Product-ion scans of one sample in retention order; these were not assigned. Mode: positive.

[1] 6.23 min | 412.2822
95.0915   10
105.0749   9
107.0916   16
109.1075   11
119.0917   12
121.1080   11
133.1060   20
135.1223   24
145.1061   13
147.1213   26
148.1246   8
149.1389   18
159.1217   13
161.1381   17
163.1518   10
173.1324   9
175.1532   15
181.1293   7
185.1383   9
195.1436   15
201.1692   9
211.1545   9
215.1840   10
221.1575   8
247.1728   20
249.1870   9
261.1873   11
275.2057   9
321.2606   8
337.2592   10
338.2600   9
339.2684   12
355.2663   23
356.2701   12
357.2805   100
358.2853   19

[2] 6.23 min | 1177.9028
339.2718   5
357.2820   100
358.2854   26
359.2889   3
375.2927   17
376.2964   4
785.5936   12
786.5962   6

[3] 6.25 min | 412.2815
81.0751   9
95.0923   25
105.0748   13
107.0907   13
109.1069   20
119.0912   12
121.1067   19
123.0495   9
131.0900   10
133.1058   16
135.0870   11
135.1230   18
145.1078   21
147.1219   26
149.1376   18
159.1220   19
161.1386   23
163.1510   14
173.1350   11
175.1538   10
195.1431   12
197.1372   9
201.1693   14
211.1539   12
213.1710   11
215.1855   17
227.1823   9
229.2019   10
243.2133   13
247.1778   11
255.2132   13
289.2248   12
315.2361   10
357.2828   100
358.2863   34
397.3099   21

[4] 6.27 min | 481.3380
149.1008   4
184.0777   11
306.2830   100
307.2861   35
308.2884   5
397.2740   8
481.3312   77

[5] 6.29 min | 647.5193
95.0924   7
109.1070   4
121.1079   3
123.1232   6
135.1240   4
137.1358   5
179.1485   4
243.2154   5
261.2259   18
279.2359   100
280.2401   26
297.2461   30
298.2462   5
315.2572   4

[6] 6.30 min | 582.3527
146.0653   100
147.0687   9
174.0601   63
175.0622   7
192.0704   86
193.0726   10
245.1575   5
337.2568   3
355.2665   71
356.2700   19

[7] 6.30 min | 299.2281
83.0932   18
93.0760   16
95.0926   11
105.0766   10
119.0909   16
135.1237   19
143.0932   16
145.1066   20
159.1235   10
171.1218   10
252.2725   48
264.2748   42
282.2820   100
283.0292   12
283.2880   11

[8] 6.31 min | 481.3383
109.1060   4
121.1068   2
123.1226   2
125.0043   2
147.1233   3
149.1023   11
150.1047   2
151.0796   3
184.0798   9
189.1318   2
203.1469   2
306.2828   57
307.2875   17
308.2868   2
337.2741   2
397.2728   8
398.2786   3
437.2696   2
479.2798   4
479.3190   3
481.3313   100

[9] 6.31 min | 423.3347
107.0914   5
109.1080   3
121.1061   7
123.0494   9
133.1049   3
137.0643   5
149.1012   100
149.1393   6
150.1047   11
163.0812   4
174.1099   3
175.1145   3
189.1316   10
201.1323   7
203.1473   10

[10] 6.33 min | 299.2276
95.0910   5
105.0751   6
107.0917   6
135.1196   4
159.1213   4
252.2743   7
264.2720   4
279.0978   3
282.2838   14
283.0281   4
299.2234   100

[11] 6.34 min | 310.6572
95.0917   9
105.0742   7
107.0915   10
119.0928   5
121.1063   8
123.0499   50
124.0540   5
133.1067   11
137.0650   6
145.1067   14
146.0654   5
147.1223   10
159.1213   6
161.1369   6
171.1229   6
184.0124   10
185.1328   6
186.0263   15
199.1523   8
202.0228   17
204.0371   18
213.1665   7
220.0326   32
222.0503   20
227.1815   5
230.0165   19
238.0425   44
239.1805   6
240.0581   23
248.0270   64
249.0321   6
258.0703   5
266.0374   100
267.0415   10
273.1879   6
284.0479   14

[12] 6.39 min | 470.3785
71.0918   10
83.0936   9
85.1073   24
89.0661   100
90.0691   10
93.0764   10
107.0914   10
111.0851   12
121.1060   14
127.1549   10
131.0775   14
133.0921   95
135.1225   10
145.1084   14
147.1234   15
149.1390   10
159.1209   10
161.1350   11
165.0953   17
171.1227   9
171.1791   20
175.1148   9
177.1172   40
184.0779   17
221.1403   10
259.2347   14
283.1750   10
287.2089   9
299.2648   26
327.2073   11
427.3249   9
439.2815   9
453.3468   17
467.3091   26
468.3115   26
468.3534   12

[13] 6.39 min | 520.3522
125.0058   4
184.0781   100
185.0822   6
520.3553   16

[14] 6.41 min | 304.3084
91.0603   79
92.0635   6
212.2421   100
213.2452   13
304.3038   94

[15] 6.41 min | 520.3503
125.0054   5
184.0781   100
185.0807   6
520.3553   16

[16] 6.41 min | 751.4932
131.0756   1
132.0807   1
679.4593   6
680.4650   2
681.4644   1
751.4822   100

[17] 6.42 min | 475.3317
95.0916   4
104.1122   4
106.0817   2
107.0916   2
109.1068   4
119.0900   2
133.1047   4
135.1220   3
147.1214   5
149.1002   7
149.1369   4
159.1208   3
165.0945   2
184.0791   3
187.1173   2
189.1308   4
191.1127   3
203.1499   2
205.0934   2
221.1553   4
245.2320   2
300.2671   2
306.2827   13
337.2779   48
338.2788   5
439.2823   3
456.3192   3
473.1975   2
473.2841   3
473.3246   6
475.3267   100

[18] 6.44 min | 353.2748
179.0393   100
180.0443   5
197.0526   7
353.2696   82

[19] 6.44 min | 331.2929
69.0772   18
81.0762   70
83.0918   55
93.0759   34
95.0921   100
97.0718   20
97.1075   71
105.0742   24
107.0906   48
109.1067   77
111.0863   16
111.1219   33
119.0911   37
121.1072   91
123.1220   55
125.1012   18
133.1057   70
135.1227   70
137.1013   22
137.1380   30
139.1184   20
147.1220   53
148.1258   13
149.1377   76
151.1189   22
153.1354   15
161.1380   62
163.1534   46
165.1332   15
167.1485   14
175.1531   44
179.1482   17
189.1675   20
245.2291   39
263.2407   58
281.2516   22

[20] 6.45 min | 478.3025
81.0774   12
83.0920   6
86.1037   6
93.0752   7
104.1124   26
105.0760   9
107.0910   12
109.1073   7
121.1062   9
123.1228   13
125.0058   33
131.0925   6
133.1064   8
145.1046   6
147.1225   13
149.1016   24
151.0848   8
155.0162   8
159.1226   7
165.0982   12
175.1200   10
181.0303   8
184.0789   70
189.1329   6
191.1065   6
195.0109   7
201.1700   6
240.1005   10
306.2847   25
307.2875   8
337.2785   70
338.2803   26
411.3286   13
475.3274   100
475.7953   7
476.3311   35

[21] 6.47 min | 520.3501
86.1031   4
104.1129   24
125.0053   7
184.0784   100
185.0817   7
258.1144   3
337.2772   4
502.3322   4
520.3425   24

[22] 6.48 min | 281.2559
67.0620   5
81.0760   6
86.1029   11
93.0760   6
95.0916   11
98.9911   5
104.1129   52
105.0744   4
107.0913   8
109.1063   4
112.9967   20
114.0009   4
118.9239   8
121.1054   4
125.0063   28
131.0072   19
136.9370   25
139.0380   14
149.0286   46
154.9473   30
158.0446   9
162.9518   10
163.0204   7
172.9585   31
180.9622   14
181.0327   6
184.0780   100
185.0820   11
190.9665   20
192.9604   8
198.9722   25
210.9738   11
216.9849   22
228.9838   8
240.1023   6
246.9947   4

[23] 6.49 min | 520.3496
86.1028   5
104.1128   25
125.0052   7
184.0782   100
185.0814   7
502.3310   4
520.3420   18

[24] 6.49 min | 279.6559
81.0766   7
86.1022   13
95.0912   6
104.1134   44
107.0919   4
109.1070   6
112.9981   22
118.9262   5
119.0934   4
125.0053   33
131.0067   20
133.1075   4
136.9366   15
139.0379   12
149.0283   43
149.1385   4
154.9471   21
162.9519   8
163.0192   7
166.0650   6
167.0300   6
172.9559   13
180.9619   26
181.0350   5
184.0779   100
185.0581   5
185.0821   8
190.9654   5
192.9608   5
198.9728   25
210.9728   8
216.9830   15
224.1059   4
228.9839   14
240.1044   10
250.1160   4

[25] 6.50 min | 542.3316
86.1031   12
104.1129   43
125.0076   6
146.9868   13
166.0896   6
184.0782   100
185.0806   7
337.2761   8
339.2741   4
451.4964   3
483.2520   58
484.2535   12
539.3240   3
542.3236   12

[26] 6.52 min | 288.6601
209.0860   4
218.0617   7
233.0852   100
234.0881   19

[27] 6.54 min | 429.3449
95.0934   16
105.0766   10
107.0903   13
109.1066   18
119.0905   23
123.1223   10
133.1066   26
135.1223   18
145.1066   36
147.1216   31
149.1389   17
155.0916   16
157.1072   12
159.1221   41
161.1391   19
171.1200   16
173.0996   13
173.1383   17
183.1240   11
185.1368   17
187.1525   18
199.1543   21
201.1703   13
210.1423   14
211.1509   19
213.1693   21
227.1849   20
255.2159   21
303.2363   20
353.2509   23
354.2491   10
393.2787   18
411.3277   100
412.3318   26
427.2494   10
429.3447   21

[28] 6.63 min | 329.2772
67.0610   18
79.0616   22
81.0768   76
91.0598   17
93.0758   48
95.0917   100
97.0712   23
97.1063   10
105.0759   12
107.0917   39
109.1068   69
117.0753   10
119.0911   28
121.1068   65
123.1225   27
131.0913   22
133.1062   27
135.1222   46
137.1002   9
137.1384   14
139.1178   17
145.1070   25
147.1224   27
149.1379   29
151.1176   10
155.1117   17
159.1211   12
161.1387   30
163.1540   14
173.1342   17
175.1538   9
177.1693   9
187.1508   9
243.2157   19
261.2250   52
279.2361   51

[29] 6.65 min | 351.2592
123.0500   48
124.0532   2
137.0629   4
149.0653   2
163.0814   2
305.2519   3
333.2463   6
334.2500   2
349.2409   2
351.2540   100

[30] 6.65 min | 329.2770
67.0613   17
79.0595   19
81.0759   64
83.0919   10
85.0718   8
91.0605   17
93.0762   41
95.0913   100
97.0708   15
97.1057   9
105.0753   19
107.0921   34
109.1070   79
119.0912   24
121.1072   47
123.1228   23
131.0909   14
133.1075   29
135.1225   48
136.1264   7
137.1374   9
139.1176   13
145.1065   23
147.1234   33
149.1382   25
155.1117   19
159.1224   17
161.1379   26
163.1152   9
163.1546   12
173.1228   23
187.1525   9
243.2177   8
261.2262   30
262.2297   8
279.2341   23

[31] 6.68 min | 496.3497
86.1026   5
104.1128   25
125.0052   8
184.0782   100
185.0814   6
258.1138   3
313.2784   5
478.3312   4

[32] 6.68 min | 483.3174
89.0677   4
119.0905   3
135.1198   3
147.1210   3
149.1030   5
149.1339   3
150.1047   3
189.1301   4
211.1559   4
256.1754   3
287.2035   3
308.2982   22
309.3014   12
333.2418   13
334.2524   3
397.2793   3
423.3300   4
441.3434   6
446.2869   3
481.3296   61
483.3103   100

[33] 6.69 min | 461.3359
81.0745   6
86.1018   4
93.0750   4
95.0906   8
107.0912   5
119.0911   8
120.0886   4
131.0907   5
132.1080   4
133.1077   10
135.1222   15
147.1221   6
149.1006   57
149.1372   8
151.0805   100
152.0838   9
159.1220   5
161.1359   9
165.0952   11
175.1158   4
177.0977   11
189.1310   33
191.1121   28
192.1145   7
199.1519   6
201.1680   7
203.1476   8
203.1836   6
205.1271   12
213.1641   4
229.1988   6
255.2160   8
411.3636   8
423.3257   9
425.3528   6
459.3325   11

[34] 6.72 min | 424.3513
81.0761   4
85.0346   58
85.1066   4
89.0657   12
93.0761   5
95.0919   11
96.0975   4
119.0902   7
121.1082   9
123.1229   5
133.0922   5
133.1068   8
135.1203   9
144.1067   12
145.1074   5
147.1215   7
149.1016   100
150.1036   6
151.0806   13
152.0844   4
161.1365   6
163.1165   5
175.1166   13
187.1175   4
189.1326   30
191.1114   8
203.1452   14
203.1824   4
245.2295   6
257.1989   6
335.1944   34
336.1970   6
337.1944   4
353.2031   20
354.2085   5
424.3457   56

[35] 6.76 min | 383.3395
81.0761   23
93.0751   18
95.0916   30
105.0758   30
107.0914   38
109.1068   30
117.0744   16
119.0903   25
121.1069   36
123.1228   14
131.0909   40
133.1069   53
135.1216   25
142.0816   14
143.0911   23
145.1067   85
147.1217   70
149.1376   30
157.1066   100
158.1110   13
159.1223   88
161.1369   50
163.1539   14
171.1222   22
173.1383   31
183.1210   18
185.1372   22
187.1520   16
197.1369   15
199.1529   24
211.1502   13
213.1685   27
253.1988   19
281.2314   25
365.3232   55
366.3264   14

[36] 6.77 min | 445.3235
95.0924   7
107.0920   4
109.1071   7
119.0904   5
121.1068   5
135.1236   5
145.1044   4
147.1221   10
149.1008   100
149.1392   5
150.1044   12
151.0811   10
159.1199   4
161.1360   4
163.1182   4
165.0978   8
174.1085   4
175.1158   19
188.1237   4
189.1322   66
190.1367   9
191.1117   4
199.1511   4
201.1340   3
203.1481   14
215.1450   4
253.1965   3
257.1948   3
425.3104   3
425.3429   6
426.3441   3
442.3610   4
443.3664   6

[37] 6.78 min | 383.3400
81.0761   55
91.0605   20
93.0770   16
95.0917   36
105.0759   40
107.0914   42
109.1063   36
119.0909   27
121.1060   40
131.0910   41
133.1058   77
135.1221   31
143.0914   18
145.1066   96
147.1219   61
149.1373   30
157.1065   100
158.1114   18
159.1230   86
161.1384   61
163.1528   20
171.1218   28
173.1371   40
175.1553   20
183.1231   18
185.1330   23
187.1523   19
197.1376   17
199.1529   36
201.1687   18
211.1544   18
213.1674   33
253.1996   28
281.2321   15
365.3246   41
383.3364   19

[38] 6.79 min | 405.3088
95.0914   8
107.0911   8
109.1075   9
119.0909   8
121.1064   8
131.0918   7
133.1059   12
135.1220   7
145.1064   51
147.1221   18
149.1016   7
149.1391   28
159.1230   11
161.1362   12
171.1196   7
185.1375   7
187.1529   9
199.1518   21
201.1677   18
213.1680   18
215.1830   30
227.1477   7
227.1855   9
241.2005   7
245.1591   9
309.2608   100
310.2638   21
319.2454   7
337.2571   23
338.2620   7
355.2656   43
356.2717   12
369.2813   26
370.2854   7
402.2935   7
403.2952   7

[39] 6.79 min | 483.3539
85.1061   1
89.0670   1
117.0949   1
123.1196   1
133.0911   2
146.0661   1
149.1028   1
175.1545   1
177.1176   1
184.0807   1
188.0756   2
201.0998   1
203.1470   1
313.2787   1
333.2416   1
350.2493   1
463.2884   1
464.2842   1
481.2960   24
481.3269   13
483.3473   100

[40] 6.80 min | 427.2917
95.0919   6
107.0926   7
121.1050   7
123.1223   4
133.1061   8
135.1222   3
149.1011   100
149.1351   3
150.1035   10
159.1219   3
161.1372   5
163.1183   3
165.0972   6
173.1383   3
174.1066   6
175.1170   11
175.1504   5
189.1315   31
190.1371   5
199.1552   3
201.1380   4
201.1685   4
203.1464   12
215.1838   5
217.1615   4
337.2101   4
355.2201   6
424.3477   6
425.2844   6
425.3323   6

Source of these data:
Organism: Mus musculus
Instrument: impact
Time: day 24 post-infection
Infection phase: post
Health: healthy
Material: feces
Latitude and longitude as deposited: 32.84 N, 117.26 W
Treatment: uninfected control
Extract: 50% methanol
Method: LC-MS C18 positive ESI, maXis Impact
